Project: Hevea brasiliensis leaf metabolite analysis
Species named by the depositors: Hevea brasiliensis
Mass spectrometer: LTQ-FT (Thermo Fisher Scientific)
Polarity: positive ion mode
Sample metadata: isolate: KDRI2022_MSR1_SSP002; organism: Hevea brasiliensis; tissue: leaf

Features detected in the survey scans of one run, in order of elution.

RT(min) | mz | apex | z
8.58 | 753.067 | 5.8e3 | -
8.58 | 755.064 | 5.5e3 | -
8.63 | 429.025 | 1.7e4 | -
8.73 | 402.087 | 7.7e3 | -
8.73 | 404.534 | 6.5e3 | -
8.76 | 311.995 | 1.2e4 | -
8.76 | 308.019 | 8.7e3 | -
8.76 | 407.032 | 8.6e3 | -
8.79 | 379.039 | 1.8e4 | -
8.79 | 308.091 | 1.6e4 | 1
8.79 | 615.026 | 1.5e4 | -
8.79 | 210.058 | 7.1e3 | -
8.82 | 404.035 | 3.4e4 | -
8.82 | 215.016 | 3.4e4 | -
8.82 | 210.061 | 1.8e4 | -
8.82 | 807.048 | 1.7e4 | 1
8.82 | 256.043 | 1.6e4 | -
8.82 | 215.015 | 1.2e4 | -
8.82 | 232.521 | 1.0e4 | -
8.82 | 215.013 | 1.0e4 | -
8.82 | 829.029 | 9.5e3 | -
8.82 | 308.015 | 9.5e3 | -
8.82 | 622.055 | 5.8e3 | -
8.82 | 409.019 | 5.8e3 | -
8.82 | 256.038 | 5.5e3 | -
8.85 | 500.049 | 2.1e4 | 2
8.85 | 615.011 | 2.0e4 | 1
8.88 | 808.067 | 1.2e4 | 1
8.88 | 210.060 | 8.0e3 | -
8.88 | 256.041 | 5.8e3 | -
8.91 | 438.980 | 1.6e4 | -
8.91 | 807.021 | 1.0e4 | 1
8.91 | 307.518 | 8.4e3 | -
8.91 | 304.641 | 8.1e3 | 2
8.91 | 266.233 | 7.1e3 | -
8.91 | 304.634 | 5.7e3 | -
8.94 | 309.998 | 3.4e4 | 1
8.94 | 423.008 | 2.7e4 | 1
8.94 | 829.046 | 2.6e4 | 1
8.94 | 621.052 | 2.3e4 | -
8.94 | 376.035 | 2.3e4 | -
8.94 | 637.017 | 2.1e4 | -
8.94 | 408.047 | 1.2e4 | -
8.94 | 643.034 | 1.1e4 | 1
8.94 | 599.058 | 1.1e4 | -
8.94 | 404.537 | 1.1e4 | -
8.94 | 835.063 | 1.1e4 | -
8.94 | 407.032 | 9.9e3 | -
8.94 | 249.206 | 9.8e3 | -
8.94 | 519.022 | 9.7e3 | 2
8.94 | 851.027 | 9.6e3 | -
8.94 | 596.062 | 8.7e3 | -
8.94 | 429.013 | 8.2e3 | -
8.94 | 906.430 | 7.1e3 | 2
8.94 | 1037.037 | 7.1e3 | -
8.94 | 407.049 | 7.0e3 | -
8.94 | 409.019 | 6.6e3 | -
8.94 | 404.024 | 5.9e3 | -
8.97 | 377.042 | 2.6e4 | -
9.08 | 379.039 | 1.9e4 | -
9.11 | 573.061 | 2.3e4 | 1
9.11 | 571.046 | 1.7e4 | 1
9.11 | 304.641 | 9.2e3 | -
9.11 | 469.354 | 8.0e3 | -
9.11 | 529.071 | 6.1e3 | -
9.21 | 309.998 | 3.2e4 | -
9.21 | 215.016 | 1.9e4 | -
9.21 | 379.038 | 1.3e4 | -
9.21 | 348.070 | 7.7e3 | -
9.21 | 823.291 | 5.5e3 | 1
9.24 | 540.613 | 6.7e3 | -
9.24 | 304.634 | 5.6e3 | -
9.26 | 361.074 | 1.2e4 | -
9.26 | 308.021 | 7.0e3 | -
9.29 | 469.354 | 1.2e4 | -
9.29 | 304.642 | 8.5e3 | -
9.29 | 659.000 | 6.0e3 | -
9.29 | 755.064 | 5.5e3 | -
9.29 | 381.036 | 5.5e3 | -
9.32 | 309.004 | 5.9e3 | -
9.32 | 1123.648 | 5.3e3 | -
9.34 | 291.130 | 1.1e4 | -
9.37 | 271.188 | 1.5e4 | -
9.37 | 266.233 | 6.3e3 | -
9.45 | 469.354 | 8.1e3 | -
9.50 | 332.562 | 1.9e4 | -
9.50 | 664.087 | 1.8e4 | -
9.53 | 380.032 | 2.8e4 | -
9.53 | 309.088 | 1.5e4 | -
9.53 | 379.038 | 1.4e4 | -
9.53 | 540.947 | 6.1e3 | -
9.56 | 407.032 | 2.5e4 | -
9.56 | 807.048 | 2.5e4 | -
9.56 | 615.011 | 2.4e4 | -
9.56 | 215.015 | 2.2e4 | -
9.56 | 599.058 | 2.0e4 | -
9.56 | 215.013 | 2.0e4 | -
9.56 | 807.021 | 1.9e4 | -
9.56 | 210.058 | 1.7e4 | -
9.56 | 210.060 | 1.4e4 | -
